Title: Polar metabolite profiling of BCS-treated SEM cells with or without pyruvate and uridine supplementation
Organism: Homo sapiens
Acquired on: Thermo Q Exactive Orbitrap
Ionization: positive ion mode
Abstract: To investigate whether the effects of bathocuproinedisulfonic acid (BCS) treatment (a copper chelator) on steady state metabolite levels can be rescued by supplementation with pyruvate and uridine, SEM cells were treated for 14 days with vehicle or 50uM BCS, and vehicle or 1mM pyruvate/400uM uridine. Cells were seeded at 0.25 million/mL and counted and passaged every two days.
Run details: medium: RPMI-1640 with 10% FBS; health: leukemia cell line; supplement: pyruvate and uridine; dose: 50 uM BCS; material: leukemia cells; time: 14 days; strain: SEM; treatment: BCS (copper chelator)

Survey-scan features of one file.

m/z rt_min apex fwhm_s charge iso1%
135.117 0.16 3.8e4 86 - -
362.155 0.61 3.8e4 8 - -
238.199 0.63 7.8e4 52 - -
237.196 0.79 5.0e5 61 - -
199.216 0.98 6.6e4 36 - -
182.190 1.06 2.5e5 46 - -
267.083 1.11 3.7e4 76 - -
158.093 1.19 3.6e4 54 - -
205.191 1.24 3.6e4 62 - -
211.180 1.42 5.9e4 58 - -
421.320 1.58 3.6e4 52 - -
146.980 1.63 1.3e5 53 - -
179.125 1.66 1.5e5 59 - -
387.288 1.71 2.7e5 8 - -
336.325 1.73 5.7e5 18 1 23
884.536 1.73 5.7e5 8 - -
241.059 1.73 4.8e5 12 - -
339.287 1.73 4.6e5 6 - -
816.569 1.73 3.7e5 7 - -
575.500 1.73 2.3e5 7 - -
243.054 1.73 2.1e5 9 - -
341.303 1.73 1.7e5 6 - -
901.338 1.76 5.3e5 7 - -
918.366 1.76 5.2e5 6 - -
87.839 1.76 4.3e5 9 - -
85.393 1.76 4.1e5 12 - -
100.509 1.76 4.0e5 6 - -
280.262 1.76 3.6e5 7 - -
930.601 1.76 3.3e5 9 - -
932.617 1.76 2.9e5 6 1 56
655.561 1.76 2.5e5 7 - -
653.546 1.76 2.5e5 7 - -
876.549 1.76 2.3e5 10 - -
599.501 1.76 2.3e5 9 - -
864.562 1.76 1.8e5 6 - -
866.577 1.76 1.7e5 7 - -
601.517 1.76 1.3e5 6 - -
637.300 1.78 5.7e5 7 - -
646.251 1.78 5.6e5 7 - -
688.259 1.78 5.0e5 7 - -
